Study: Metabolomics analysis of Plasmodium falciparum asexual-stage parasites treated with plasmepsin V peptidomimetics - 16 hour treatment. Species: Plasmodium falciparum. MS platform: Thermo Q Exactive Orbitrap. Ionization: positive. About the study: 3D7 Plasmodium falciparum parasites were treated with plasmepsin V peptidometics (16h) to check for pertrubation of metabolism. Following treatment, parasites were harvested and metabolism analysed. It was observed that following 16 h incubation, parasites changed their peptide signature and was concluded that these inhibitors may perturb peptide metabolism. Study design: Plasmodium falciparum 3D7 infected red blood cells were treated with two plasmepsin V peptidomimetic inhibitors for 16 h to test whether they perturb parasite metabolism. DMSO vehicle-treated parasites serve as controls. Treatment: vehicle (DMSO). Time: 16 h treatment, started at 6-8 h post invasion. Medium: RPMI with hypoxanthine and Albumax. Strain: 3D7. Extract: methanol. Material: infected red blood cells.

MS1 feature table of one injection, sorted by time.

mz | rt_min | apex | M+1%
616.176 | 27.57 | 1.0e5 | -
308.279 | 27.57 | 9.0e4 | -
153.127 | 27.57 | 8.8e4 | -
221.117 | 27.57 | 8.3e4 | -
214.100 | 27.57 | 7.5e4 | -
253.179 | 27.57 | 7.2e4 | -
330.008 | 27.57 | 4.0e4 | -
434.882 | 27.57 | 3.9e4 | -
232.154 | 27.57 | 3.7e4 | -
227.212 | 27.59 | 2.0e5 | -
340.180 | 27.59 | 1.9e5 | -
111.117 | 27.59 | 1.9e5 | -
197.154 | 27.59 | 9.2e4 | -
312.252 | 27.59 | 4.5e4 | -
314.269 | 27.59 | 3.9e4 | -
195.101 | 27.61 | 2.3e5 | -
179.106 | 27.61 | 1.7e5 | -
194.154 | 27.61 | 1.2e5 | -
449.911 | 27.61 | 9.8e4 | -
195.122 | 27.61 | 8.9e4 | -
284.961 | 27.61 | 8.3e4 | -
305.250 | 27.61 | 6.7e4 | -
156.102 | 27.61 | 6.6e4 | -
144.138 | 27.61 | 5.9e4 | -
155.106 | 27.61 | 5.8e4 | -
250.188 | 27.61 | 5.7e4 | -
380.874 | 27.62 | 1.4e5 | -
428.890 | 27.62 | 1.1e5 | -
222.112 | 27.62 | 4.4e4 | -
340.097 | 27.62 | 4.3e4 | -
153.091 | 27.62 | 3.9e4 | -
453.221 | 27.64 | 2.0e5 | -
227.132 | 27.64 | 1.5e5 | -
464.881 | 27.64 | 1.5e5 | -
402.882 | 27.64 | 1.3e5 | -
548.865 | 27.64 | 1.2e5 | -
340.828 | 27.64 | 8.4e4 | -
486.866 | 27.64 | 8.2e4 | -
213.148 | 27.64 | 8.0e4 | -
446.845 | 27.65 | 1.8e5 | -
800.810 | 27.65 | 1.2e5 | -
172.169 | 27.65 | 9.8e4 | -
215.164 | 27.65 | 6.5e4 | -
632.846 | 27.67 | 1.3e5 | -
259.190 | 27.67 | 1.3e5 | -
716.828 | 27.67 | 1.1e5 | -
284.222 | 27.67 | 9.9e4 | -
424.863 | 27.67 | 4.7e4 | -
286.309 | 27.67 | 4.4e4 | -
265.179 | 27.67 | 4.3e4 | -
209.154 | 27.68 | 2.8e5 | -
167.034 | 27.68 | 1.8e5 | -
163.075 | 27.68 | 1.4e5 | -
173.128 | 27.68 | 6.0e4 | -
151.096 | 27.68 | 5.4e4 | -
453.596 | 27.70 | 1.2e5 | -
224.164 | 27.70 | 1.0e5 | -
144.982 | 27.70 | 1.0e5 | -
254.174 | 27.70 | 9.4e4 | -
447.915 | 27.72 | 1.7e5 | -
171.112 | 27.72 | 1.7e5 | -
277.199 | 27.72 | 1.7e5 | -
212.164 | 27.72 | 1.3e5 | -
299.220 | 27.72 | 1.3e5 | -
143.118 | 27.72 | 1.2e5 | -
135.101 | 27.72 | 6.5e4 | -
223.169 | 27.72 | 6.4e4 | -
227.264 | 27.72 | 6.2e4 | -
226.180 | 27.73 | 2.8e5 | -
430.887 | 27.73 | 2.3e5 | -
129.127 | 27.73 | 2.2e5 | -
171.149 | 27.73 | 2.1e5 | -
362.742 | 27.73 | 1.9e5 | -
326.281 | 27.73 | 1.2e5 | -
205.086 | 27.75 | 2.2e5 | -
177.054 | 27.75 | 2.1e5 | -
177.127 | 27.75 | 2.1e5 | -
498.341 | 27.75 | 1.8e5 | -
380.900 | 27.75 | 1.3e5 | -
340.087 | 27.75 | 7.4e4 | -
357.282 | 27.75 | 7.3e4 | -
566.427 | 27.76 | 2.1e5 | -
207.159 | 27.76 | 1.0e5 | -
619.478 | 27.78 | 2.2e5 | -
268.190 | 27.78 | 2.2e5 | -
287.221 | 27.78 | 2.1e5 | -
244.227 | 27.78 | 2.0e5 | -
200.074 | 27.78 | 1.7e5 | -
213.177 | 27.78 | 9.5e4 | -
473.379 | 27.78 | 9.2e4 | -
164.107 | 27.78 | 8.5e4 | -
383.216 | 27.79 | 3.0e5 | -
340.717 | 27.79 | 2.9e5 | -
308.567 | 27.79 | 2.7e5 | -
308.279 | 27.79 | 2.2e5 | -
343.154 | 27.79 | 1.1e5 | -
121.072 | 27.79 | 9.0e4 | -
227.087 | 27.79 | 9.0e4 | -
301.141 | 27.81 | 1.1e5 | -
191.179 | 27.81 | 1.0e5 | -
253.191 | 27.81 | 1.0e5 | -
290.186 | 27.81 | 1.0e5 | -
400.243 | 27.82 | 2.8e5 | -
310.242 | 27.82 | 2.7e5 | -
142.122 | 27.82 | 2.5e5 | -
313.143 | 27.82 | 2.4e5 | -
129.102 | 27.82 | 1.2e5 | -
273.184 | 27.82 | 9.8e4 | -
244.191 | 27.82 | 8.0e4 | -
227.138 | 27.84 | 2.9e5 | -
397.283 | 27.84 | 9.3e4 | -
526.881 | 27.85 | 2.6e5 | -
173.081 | 27.85 | 2.4e5 | -
405.198 | 27.85 | 2.4e5 | -
340.431 | 27.85 | 1.2e5 | -
348.257 | 27.87 | 2.9e5 | -
296.917 | 27.87 | 2.6e5 | -
331.001 | 27.87 | 2.4e5 | -
214.180 | 27.87 | 1.0e5 | -
262.164 | 27.89 | 2.5e5 | -
182.153 | 27.90 | 6.9e4 | -
680.451 | 27.92 | 1.3e5 | -
454.847 | 27.93 | 1.5e5 | -
453.091 | 27.96 | 1.9e5 | -
239.161 | 27.96 | 1.3e5 | -
111.044 | 27.96 | 8.9e4 | -
266.232 | 27.99 | 3.0e5 | -
268.190 | 27.99 | 1.5e5 | -
340.423 | 28.01 | 3.0e5 | -
326.281 | 28.01 | 9.5e4 | -
340.103 | 28.02 | 1.9e5 | -
415.222 | 28.02 | 1.6e5 | -
310.242 | 28.02 | 1.4e5 | -
200.074 | 28.02 | 1.0e5 | -
138.091 | 28.05 | 1.3e5 | -
85.189 | 28.07 | 1.4e5 | -
274.910 | 28.08 | 2.9e5 | -
348.256 | 28.13 | 1.3e5 | -
473.378 | 28.15 | 1.8e5 | -
210.149 | 28.15 | 1.5e5 | -
400.243 | 28.15 | 1.4e5 | -
704.501 | 28.16 | 1.7e5 | -
97.684 | 28.18 | 1.3e5 | -
383.217 | 28.19 | 2.6e5 | -
226.180 | 28.19 | 2.0e5 | -
296.917 | 28.19 | 1.8e5 | -
725.573 | 28.24 | 1.6e5 | -
453.584 | 28.24 | 1.2e5 | -
497.336 | 28.25 | 2.8e5 | -
100.109 | 28.25 | 2.7e5 | -
680.450 | 28.25 | 1.8e5 | -
169.876 | 28.25 | 1.4e5 | -
566.929 | 28.31 | 1.4e5 | -
348.256 | 28.31 | 1.3e5 | -
151.096 | 28.34 | 8.1e4 | -
199.169 | 28.36 | 9.7e4 | -
304.247 | 28.36 | 7.6e4 | -
143.118 | 28.37 | 2.0e5 | -
121.072 | 28.37 | 1.9e5 | -
276.196 | 28.37 | 1.7e5 | -
400.243 | 28.37 | 1.5e5 | -
179.106 | 28.39 | 1.8e5 | -
277.730 | 28.39 | 1.1e5 | -
299.220 | 28.39 | 7.3e4 | -
173.081 | 28.39 | 5.6e4 | -
182.153 | 28.41 | 6.0e4 | -
435.330 | 28.42 | 1.1e5 | -
210.148 | 28.42 | 6.1e4 | -
340.841 | 28.44 | 1.1e5 | -
152.070 | 28.45 | 9.7e4 | -
218.154 | 28.48 | 8.4e4 | -
163.123 | 28.48 | 5.4e4 | -
405.198 | 28.48 | 5.3e4 | -
227.144 | 28.48 | 5.3e4 | -
313.143 | 28.50 | 3.6e4 | -
120.055 | 28.52 | 9.7e4 | -
158.096 | 28.52 | 8.5e4 | -
258.134 | 28.52 | 6.1e4 | -
112.050 | 28.52 | 5.2e4 | -
175.123 | 28.52 | 4.8e4 | -
217.180 | 28.52 | 4.6e4 | -
348.256 | 28.52 | 3.7e4 | -
168.123 | 28.52 | 3.6e4 | -
136.075 | 28.53 | 6.1e4 | -
122.081 | 28.53 | 4.4e4 | -
177.054 | 28.53 | 3.5e4 | -
166.050 | 28.55 | 1.1e5 | -
179.064 | 28.55 | 6.2e4 | -
174.128 | 28.55 | 5.0e4 | -
349.264 | 28.55 | 4.4e4 | -
227.151 | 28.58 | 7.0e4 | -
340.177 | 28.58 | 5.5e4 | -
150.112 | 28.58 | 3.4e4 | -
185.042 | 28.60 | 4.1e4 | -
165.066 | 28.61 | 1.3e5 | -
280.162 | 28.61 | 4.6e4 | -
136.062 | 28.61 | 4.2e4 | -
132.102 | 28.61 | 3.9e4 | -
633.848 | 28.61 | 3.7e4 | -
340.717 | 28.61 | 3.4e4 | -
131.118 | 28.63 | 4.3e4 | -
235.119 | 28.66 | 1.3e5 | -
227.219 | 28.66 | 4.5e4 | -
698.790 | 28.66 | 3.5e4 | -
664.346 | 28.66 | 3.4e4 | -
146.060 | 28.66 | 3.3e4 | -
118.086 | 28.68 | 5.9e4 | -
462.358 | 28.71 | 5.7e4 | -
227.131 | 28.76 | 1.0e5 | -
227.212 | 28.76 | 9.9e4 | -
340.327 | 28.76 | 9.8e4 | 40
453.218 | 28.76 | 7.1e4 | -
235.912 | 28.76 | 4.0e4 | -
247.179 | 28.76 | 3.5e4 | -
317.172 | 28.76 | 3.4e4 | -
156.081 | 28.79 | 3.5e4 | -
130.966 | 28.94 | 9.7e4 | -
132.964 | 28.94 | 4.9e4 | -
360.892 | 28.94 | 3.8e4 | -
183.065 | 28.94 | 3.3e4 | -
138.055 | 28.94 | 3.3e4 | -
340.339 | 28.96 | 5.5e4 | -
227.218 | 28.96 | 4.9e4 | -
233.914 | 28.96 | 4.0e4 | -
453.466 | 28.96 | 3.8e4 | -
373.232 | 28.99 | 3.4e4 | -
251.164 | 29.00 | 8.0e4 | -
517.865 | 29.00 | 4.1e4 | -
239.127 | 29.00 | 3.9e4 | -
227.129 | 29.02 | 4.7e4 | -
581.836 | 29.04 | 3.9e4 | -
435.855 | 29.07 | 4.8e4 | -
453.892 | 29.07 | 4.2e4 | -
717.829 | 29.07 | 4.1e4 | -
495.882 | 29.09 | 5.5e4 | -
227.151 | 29.09 | 4.6e4 | -
340.315 | 29.09 | 4.4e4 | -
227.136 | 29.15 | 6.8e4 | -
885.793 | 29.15 | 3.7e4 | -
340.189 | 29.17 | 7.3e4 | 38
453.236 | 29.17 | 5.8e4 | -
453.471 | 29.17 | 3.9e4 | -
453.394 | 29.17 | 3.8e4 | -
675.337 | 29.17 | 3.6e4 | -
664.347 | 29.17 | 3.6e4 | -
748.327 | 29.23 | 3.8e4 | -
422.890 | 29.25 | 3.3e4 | -
698.790 | 29.27 | 4.5e4 | -
340.328 | 29.30 | 6.9e4 | 42
227.212 | 29.30 | 5.5e4 | -
453.449 | 29.30 | 5.0e4 | -
227.129 | 29.30 | 4.2e4 | -
453.217 | 29.30 | 3.7e4 | -
1063.747 | 29.33 | 3.8e4 | -
453.410 | 29.37 | 5.7e4 | -
1178.729 | 29.38 | 4.5e4 | -
969.276 | 29.45 | 3.9e4 | -
227.137 | 29.46 | 3.9e4 | -
780.799 | 29.46 | 3.7e4 | -
453.234 | 29.46 | 3.5e4 | -
864.784 | 29.50 | 3.7e4 | -
1105.739 | 29.51 | 4.7e4 | -
225.196 | 29.53 | 9.0e4 | -
801.310 | 29.56 | 4.1e4 | -
227.213 | 29.67 | 4.7e4 | -
340.203 | 29.67 | 4.0e4 | -
1262.713 | 29.67 | 3.3e4 | -
452.359 | 29.72 | 4.3e4 | -
227.151 | 29.74 | 4.5e4 | -
928.753 | 29.76 | 3.8e4 | -
453.395 | 29.81 | 3.5e4 | -
717.330 | 29.84 | 3.4e4 | -
227.213 | 29.87 | 4.3e4 | -
239.127 | 29.87 | 3.6e4 | -
340.190 | 29.92 | 6.3e4 | 39
340.339 | 29.92 | 4.9e4 | -
227.138 | 29.92 | 4.4e4 | -
453.238 | 29.92 | 4.2e4 | -
664.347 | 29.94 | 4.8e4 | -
864.784 | 29.94 | 4.6e4 | -
422.891 | 29.95 | 3.6e4 | -
453.256 | 29.97 | 3.3e4 | -
1147.729 | 29.99 | 3.4e4 | -
227.129 | 30.02 | 4.6e4 | -
885.292 | 30.03 | 3.9e4 | -
592.832 | 30.05 | 4.3e4 | -
227.152 | 30.05 | 4.2e4 | -
340.339 | 30.07 | 8.6e4 | 48
227.138 | 30.07 | 7.2e4 | -
453.237 | 30.07 | 7.2e4 | -
227.219 | 30.07 | 6.6e4 | -
453.467 | 30.07 | 6.3e4 | -
340.692 | 30.07 | 4.6e4 | -
790.319 | 30.07 | 3.3e4 | 78
1125.745 | 30.07 | 3.3e4 | -
185.042 | 30.10 | 3.7e4 | -
969.273 | 30.10 | 3.4e4 | -
1032.752 | 30.12 | 3.5e4 | -
748.329 | 30.15 | 4.5e4 | -
466.840 | 30.16 | 6.3e4 | -
340.177 | 30.21 | 4.1e4 | -
1178.731 | 30.23 | 4.4e4 | -
177.055 | 30.23 | 4.1e4 | -
517.865 | 30.25 | 5.1e4 | -
177.091 | 30.25 | 4.7e4 | -
495.882 | 30.31 | 7.6e4 | -
633.849 | 30.31 | 4.6e4 | -
453.892 | 30.31 | 4.3e4 | -
340.838 | 30.33 | 4.2e4 | -
132.964 | 30.33 | 3.6e4 | -
453.410 | 30.34 | 5.9e4 | -
340.192 | 30.36 | 5.3e4 | 38
227.138 | 30.36 | 4.6e4 | -
453.240 | 30.36 | 3.6e4 | -
696.817 | 30.39 | 4.7e4 | -
1189.719 | 30.39 | 4.0e4 | -
1158.719 | 30.41 | 5.1e4 | -
1012.740 | 30.41 | 3.8e4 | -
340.315 | 30.44 | 4.1e4 | -
342.265 | 30.46 | 4.6e4 | -
466.843 | 30.49 | 4.6e4 | -
340.192 | 30.57 | 4.3e4 | -
452.359 | 30.57 | 3.6e4 | -
317.172 | 30.59 | 4.5e4 | -
528.855 | 30.59 | 4.3e4 | -
340.177 | 30.59 | 4.1e4 | -
874.302 | 30.59 | 3.6e4 | -
227.152 | 30.60 | 4.8e4 | -
698.792 | 30.60 | 3.7e4 | -
686.330 | 30.65 | 3.6e4 | -
198.128 | 30.67 | 1.5e5 | -
453.410 | 30.67 | 5.8e4 | -
340.325 | 30.67 | 5.0e4 | -
466.843 | 30.67 | 4.7e4 | -
969.776 | 30.67 | 4.1e4 | -
454.848 | 30.67 | 4.1e4 | -
422.891 | 30.67 | 3.4e4 | -
163.133 | 30.73 | 3.9e4 | -
1063.750 | 30.75 | 4.5e4 | -
475.873 | 30.75 | 4.3e4 | -
1053.761 | 30.75 | 3.5e4 | -
760.790 | 30.75 | 3.4e4 | -
340.191 | 30.77 | 5.6e4 | -
227.138 | 30.77 | 4.0e4 | -
453.239 | 30.77 | 3.4e4 | -
217.180 | 30.80 | 3.8e4 | -
874.302 | 30.80 | 3.7e4 | -
1032.753 | 30.83 | 3.3e4 | -
1189.723 | 30.85 | 5.7e4 | -
1158.729 | 30.85 | 4.4e4 | -
1000.275 | 30.91 | 3.9e4 | -
342.265 | 30.93 | 3.4e4 | -
1053.257 | 30.96 | 3.3e4 | -
717.830 | 30.98 | 4.6e4 | -
665.818 | 30.99 | 4.3e4 | -
340.177 | 31.04 | 5.3e4 | -
453.219 | 31.04 | 3.6e4 | -
592.832 | 31.06 | 4.5e4 | -
452.359 | 31.06 | 3.9e4 | -
844.773 | 31.06 | 3.7e4 | -
636.792 | 31.08 | 4.6e4 | -
759.819 | 31.08 | 4.1e4 | -
1011.767 | 31.08 | 3.8e4 | -
698.787 | 31.08 | 3.7e4 | -
413.288 | 31.09 | 5.3e4 | -
854.292 | 31.11 | 3.3e4 | 90
1022.253 | 31.12 | 3.8e4 | -
1011.266 | 31.14 | 5.1e4 | -
130.159 | 31.14 | 3.4e4 | -
537.874 | 31.16 | 1.0e5 | -
644.338 | 31.16 | 3.4e4 | -
239.127 | 31.17 | 5.4e4 | -
499.827 | 31.17 | 4.0e4 | -
294.206 | 31.17 | 3.6e4 | -
227.131 | 31.19 | 6.6e4 | -
340.327 | 31.19 | 6.4e4 | -
453.447 | 31.19 | 4.5e4 | -
928.755 | 31.19 | 3.9e4 | -
227.220 | 31.21 | 3.7e4 | -
168.123 | 31.21 | 3.6e4 | -
1074.736 | 31.24 | 6.1e4 | -
340.339 | 31.24 | 5.4e4 | -
435.854 | 31.25 | 6.5e4 | -
833.782 | 31.25 | 3.8e4 | -
464.836 | 31.25 | 3.7e4 | -
790.820 | 31.25 | 3.3e4 | -
340.189 | 31.29 | 8.1e4 | -
453.236 | 31.29 | 5.5e4 | -
227.137 | 31.29 | 5.3e4 | -
196.133 | 31.29 | 4.2e4 | -
163.075 | 31.29 | 3.6e4 | -
1083.756 | 31.30 | 4.8e4 | -
633.346 | 31.34 | 4.7e4 | -
969.275 | 31.34 | 3.4e4 | -
843.802 | 31.34 | 3.4e4 | -
317.172 | 31.35 | 4.4e4 | -
205.086 | 31.35 | 3.6e4 | -
453.892 | 31.37 | 5.0e4 | -
917.763 | 31.37 | 3.5e4 | -
698.789 | 31.40 | 4.3e4 | -
